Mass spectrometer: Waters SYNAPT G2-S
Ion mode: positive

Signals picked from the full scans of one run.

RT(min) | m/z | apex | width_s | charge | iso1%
17.80 | 363.3102 | 6.4e2 | 139 | - | -
17.80 | 324.3237 | 5.4e2 | 37 | - | -
17.80 | 658.5108 | 4.9e2 | 105 | - | -
17.80 | 846.7464 | 4.1e2 | 32 | - | -
17.80 | 328.2114 | 4.0e2 | 24 | - | -
17.80 | 305.1557 | 3.6e2 | 37 | - | -
17.80 | 651.1408 | 3.5e2 | 25 | - | -
17.88 | 210.1848 | 9.6e2 | 202 | - | -
17.88 | 173.0786 | 6.2e2 | 187 | - | -
17.88 | 358.0143 | 4.8e2 | 37 | - | -
17.88 | 311.2038 | 4.7e2 | 210 | - | -
17.88 | 357.2121 | 4.2e2 | 17 | - | -
17.88 | 167.1179 | 4.1e2 | 37 | - | -
17.88 | 176.8749 | 4.0e2 | 85 | - | -
17.88 | 187.1252 | 3.4e2 | 28 | - | -
17.88 | 158.1905 | 3.4e2 | 37 | - | -
17.88 | 540.1618 | 3.2e2 | 82 | - | -
17.94 | 178.1229 | 7.4e2 | 77 | - | -
17.94 | 499.1529 | 5.8e2 | 49 | - | -
17.94 | 225.1589 | 3.8e2 | 37 | - | -
17.94 | 806.7214 | 3.6e2 | 40 | - | -
17.94 | 644.4989 | 2.7e2 | 40 | - | -
18.02 | 710.2022 | 1.2e3 | 82 | - | -
18.02 | 368.4242 | 1.2e3 | 150 | - | -
18.02 | 306.3056 | 9.7e2 | 199 | - | -
18.02 | 727.2317 | 6.6e2 | 28 | - | -
18.02 | 564.3570 | 5.8e2 | 179 | - | -
18.02 | 652.4090 | 5.0e2 | 308 | - | -
18.02 | 345.9895 | 4.5e2 | 93 | - | -
18.02 | 218.1066 | 4.3e2 | 32 | - | -
18.02 | 223.0264 | 4.1e2 | 69 | - | -
18.02 | 235.1800 | 3.7e2 | 85 | - | -
18.02 | 154.1226 | 3.7e2 | 70 | - | -
18.02 | 795.7135 | 3.6e2 | 49 | - | -
18.02 | 305.1855 | 3.6e2 | 109 | - | -
18.02 | 810.7652 | 3.4e2 | 40 | - | -
18.02 | 680.4825 | 3.0e2 | 28 | - | -
18.08 | 837.7668 | 8.9e2 | 15 | - | -
18.08 | 707.1180 | 4.8e2 | 42 | - | -
18.08 | 765.2109 | 4.5e2 | 73 | - | -
18.08 | 847.7534 | 3.2e2 | 57 | - | -
18.08 | 376.3532 | 3.1e2 | 60 | - | -
18.13 | 803.2514 | 1.1e3 | 45 | - | -
18.13 | 388.2533 | 6.1e2 | 157 | - | -
18.13 | 490.0535 | 4.5e2 | 125 | - | -
18.13 | 540.4452 | 4.2e2 | 280 | - | -
18.13 | 185.1654 | 4.0e2 | 40 | - | -
18.13 | 523.4670 | 3.8e2 | 85 | - | -
18.13 | 754.2407 | 3.4e2 | 24 | - | -
18.13 | 315.1769 | 3.4e2 | 40 | - | -
18.21 | 149.0600 | 9.6e2 | 45 | - | -
18.21 | 821.7351 | 6.8e2 | 21 | - | -
18.21 | 577.1229 | 5.8e2 | 179 | - | -
18.21 | 228.1022 | 5.1e2 | 129 | - | -
18.21 | 834.7510 | 4.9e2 | 162 | - | -
18.21 | 277.1906 | 4.9e2 | 134 | - | -
18.21 | 147.0658 | 4.3e2 | 191 | - | -
18.21 | 441.3177 | 4.3e2 | 32 | - | -
18.21 | 252.1972 | 4.0e2 | 28 | - | -
18.21 | 283.2618 | 3.9e2 | 37 | - | -
18.21 | 311.2689 | 3.3e2 | 32 | - | -
18.21 | 496.4193 | 3.1e2 | 45 | - | -
18.27 | 224.0585 | 8.2e2 | 49 | - | -
18.27 | 331.2074 | 7.9e2 | 97 | - | -
18.27 | 794.7106 | 6.5e2 | 44 | - | -
18.27 | 343.2949 | 6.3e2 | 279 | - | -
18.27 | 407.3349 | 6.1e2 | 122 | - | -
18.27 | 227.2002 | 5.4e2 | 252 | - | -
18.27 | 711.2047 | 5.1e2 | 165 | - | -
18.27 | 195.1133 | 5.0e2 | 28 | - | -
18.27 | 207.1490 | 4.6e2 | 227 | - | -
18.27 | 804.2314 | 4.6e2 | 37 | - | -
18.27 | 111.0922 | 4.5e2 | 85 | - | -
18.27 | 265.0207 | 4.2e2 | 57 | - | -
18.27 | 837.7499 | 4.0e2 | 28 | - | -
18.27 | 320.7159 | 3.6e2 | 69 | - | -
18.27 | 236.1998 | 3.2e2 | 37 | - | -
18.27 | 756.6217 | 2.6e2 | 37 | - | -
18.35 | 284.0248 | 6.4e2 | 60 | - | -
18.35 | 371.1019 | 6.3e2 | 42 | - | -
18.35 | 328.2064 | 4.6e2 | 28 | - | -
18.35 | 459.2798 | 3.9e2 | 33 | - | -
18.35 | 766.6908 | 3.9e2 | 28 | - | -
18.41 | 615.1776 | 6.9e2 | 77 | - | -
18.41 | 193.1451 | 6.6e2 | 127 | - | -
18.41 | 371.2294 | 5.6e2 | 24 | - | -
18.41 | 118.0656 | 5.5e2 | 190 | - | -
18.41 | 848.7708 | 5.4e2 | 53 | - | -
18.41 | 280.1890 | 4.3e2 | 77 | - | -
18.41 | 590.4257 | 3.2e2 | 57 | - | -
18.41 | 196.1699 | 2.9e2 | 40 | - | -
18.49 | 752.2287 | 1.2e3 | 33 | 1 | 39
18.49 | 309.2168 | 1.0e3 | 154 | - | -
18.49 | 199.1805 | 1.0e3 | 162 | - | -
18.49 | 810.7412 | 7.0e2 | 15 | 1 | 74
18.49 | 415.2524 | 6.4e2 | 150 | - | -
18.49 | 430.3867 | 5.4e2 | 85 | - | -
18.49 | 837.7779 | 5.1e2 | 40 | - | -
18.49 | 319.2830 | 4.6e2 | 37 | - | -
18.49 | 831.6693 | 4.6e2 | 40 | - | -
